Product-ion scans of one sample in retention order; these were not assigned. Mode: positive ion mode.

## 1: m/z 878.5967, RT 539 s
m/z 254.210;1  255.212;1  857.617;1  858.646;1  878.597;100.

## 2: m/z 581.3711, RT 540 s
m/z 80.951;3  90.977;2  579.344;11  579.852;7  581.366;100.

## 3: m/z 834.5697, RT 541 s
m/z 117.090;1  166.091;1  184.075;2  185.077;1  283.025;1  572.508;1  574.517;1  834.570;100.

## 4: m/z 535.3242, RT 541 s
m/z 142.026;24  184.892;40  223.065;18  256.261;19  281.308;17  282.281;48  299.311;16  397.379;23  495.299;100  496.304;22  535.324;100.

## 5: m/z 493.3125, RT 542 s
m/z 184.893;4  493.314;100.

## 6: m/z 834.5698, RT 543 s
m/z 89.061;1  184.077;4  254.209;1  776.531;2  834.570;100.

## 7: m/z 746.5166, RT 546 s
m/z 80.950;1  240.273;1  488.273;1  493.315;1  746.518;100.

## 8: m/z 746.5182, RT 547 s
m/z 148.003;1  164.920;1  282.289;1  488.275;1  493.322;1  746.518;100.

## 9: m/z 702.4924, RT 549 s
m/z 196.873;1  449.289;1  702.492;100.

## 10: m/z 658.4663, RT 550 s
m/z 128.955;1  346.791;1  658.467;100.

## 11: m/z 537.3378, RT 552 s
m/z 82.944;3  142.026;3  184.891;5  242.849;3  282.282;13  283.286;6  299.308;4  537.340;100.

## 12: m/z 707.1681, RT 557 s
m/z 80.949;2  82.946;2  184.889;2  223.065;2  225.062;4  242.850;2  267.999;3  277.215;2  281.054;4  283.044;2  284.818;2  341.018;2  355.066;3  356.070;3  357.068;7  359.020;2  361.027;3  372.100;2  705.478;2  707.171;100.

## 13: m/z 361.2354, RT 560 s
m/z 184.889;13  249.111;3  361.236;100.

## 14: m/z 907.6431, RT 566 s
m/z 128.951;3  308.312;3  342.775;3  907.651;100.

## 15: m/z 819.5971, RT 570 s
m/z 266.284;1  308.308;4  342.786;1  817.576;2  819.595;100.

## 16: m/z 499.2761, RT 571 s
m/z 80.949;9  184.889;11  242.845;5  499.276;100.

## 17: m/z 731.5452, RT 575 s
m/z 284.817;2  337.255;3  357.276;5  412.288;2  414.309;2  436.286;2  716.525;5  717.521;2  731.546;100.

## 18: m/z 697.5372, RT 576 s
m/z 80.946;6  90.978;4  121.101;6  147.119;8  149.135;5  158.080;7  161.134;5  211.150;7  215.179;14  216.181;5  229.164;5  243.178;6  243.210;8  252.163;4  304.191;5  318.204;5  321.257;9  322.265;4  323.258;8  339.271;12  340.276;6  342.774;4  412.291;5  414.300;100  415.306;33  416.292;6  695.520;12  697.535;53.

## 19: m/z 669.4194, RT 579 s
m/z 200.857;2  284.812;2  669.416;100.

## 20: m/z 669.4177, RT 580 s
m/z 119.086;2  145.099;1  149.134;2  184.892;1  205.196;1  242.850;2  244.847;2  284.820;2  669.419;100.

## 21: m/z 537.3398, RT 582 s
m/z 80.948;2  142.027;2  142.936;1  184.891;2  281.293;2  282.281;13  283.286;1  299.309;4  300.313;1  300.810;1  312.299;1  363.797;1  381.808;1  408.790;1  499.272;2  537.341;100.

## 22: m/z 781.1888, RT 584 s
m/z 147.065;3  224.069;4  268.302;4  281.049;3  285.010;2  286.008;2  300.064;3  301.058;2  310.324;3  342.019;2  343.021;2  355.070;6  356.073;5  357.076;6  358.071;3  359.036;2  361.024;2  371.102;4  372.103;2  373.096;5  431.084;2  778.486;2  779.560;3  781.189;100.

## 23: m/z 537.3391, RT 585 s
m/z 199.102;2  242.847;1  281.295;3  282.280;16  283.281;2  299.312;2  318.789;1  363.790;1  499.271;2  537.341;100.

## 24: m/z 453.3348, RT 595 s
m/z 184.889;5  187.037;100  188.039;11  450.292;38  451.296;10  453.331;6.

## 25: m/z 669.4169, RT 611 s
m/z 127.035;1  216.925;2  356.214;1  371.372;1  414.983;1  598.440;3  667.426;1  667.489;11  669.417;100.

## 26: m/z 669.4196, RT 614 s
m/z 414.299;2  415.300;2  599.443;1  667.490;23  669.420;100.

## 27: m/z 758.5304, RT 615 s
m/z 216.922;6  218.920;3  226.950;3  476.277;18  477.279;4  592.526;3  756.524;3  758.530;100.

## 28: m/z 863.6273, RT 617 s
m/z 457.363;3  860.650;5  861.639;4  863.623;100.

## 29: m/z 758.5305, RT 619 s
m/z 216.922;3  218.922;3  457.366;3  476.269;11  477.275;4  592.515;3  699.512;5  700.502;4  758.528;100.

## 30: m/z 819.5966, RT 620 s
m/z 216.923;4  677.511;5  699.498;12  700.499;8  757.453;3  758.532;7  759.533;3  816.484;3  816.610;4  819.595;100.

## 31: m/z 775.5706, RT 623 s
m/z 131.070;2  158.963;2  216.924;2  218.919;2  226.952;2  277.213;3  356.065;2  612.453;2  772.577;5  773.553;2  773.628;2  775.571;100.

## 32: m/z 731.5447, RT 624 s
m/z 216.922;1  284.269;1  419.255;1  420.252;1  612.461;1  675.492;1  699.497;1  728.549;1  729.418;1  729.566;1  731.543;100.

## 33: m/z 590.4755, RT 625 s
m/z 216.925;4  226.952;2  348.250;13  361.238;4  519.255;3  587.457;3  587.545;30  588.350;3  588.464;4  588.553;12  590.473;100.

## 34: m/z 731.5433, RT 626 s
m/z 80.949;3  419.249;3  603.904;4  612.452;8  613.455;5  687.438;3  728.555;5  729.431;8  729.569;3  731.542;100.

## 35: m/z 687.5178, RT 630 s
m/z 226.952;8  309.277;5  449.285;3  626.412;4  684.526;10  685.435;12  687.518;100.

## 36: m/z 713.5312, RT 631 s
m/z 158.968;1  216.923;3  226.955;1  264.854;1  272.154;1  355.257;1  675.495;1  713.533;100.

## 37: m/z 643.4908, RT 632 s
m/z 184.887;1  226.951;2  641.381;1  643.492;100.

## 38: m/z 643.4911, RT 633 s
m/z 405.256;2  531.364;2  574.517;2  640.417;2  641.351;4  643.491;100.

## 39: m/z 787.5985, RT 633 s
m/z 187.012;4  187.038;100  188.043;17  189.047;5  226.959;4  355.073;4  623.558;16  624.558;9  784.193;4  785.202;5  787.601;52.

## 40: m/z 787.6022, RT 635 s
m/z 187.037;100  188.041;9  205.050;3  226.954;4  242.847;3  355.070;6  623.551;10  624.558;4  785.577;4  787.600;45.

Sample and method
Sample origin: Homo sapiens
Mass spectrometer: maXis
Preparation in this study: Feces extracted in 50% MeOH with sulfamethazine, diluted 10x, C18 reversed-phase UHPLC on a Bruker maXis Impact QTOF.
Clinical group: HIV infection with opioid and methamphetamine addiction
Material: feces
Extract: 50% methanol
Method: C18 RP-UHPLC, Bruker maXis Impact
Treatment: with buffer
Title: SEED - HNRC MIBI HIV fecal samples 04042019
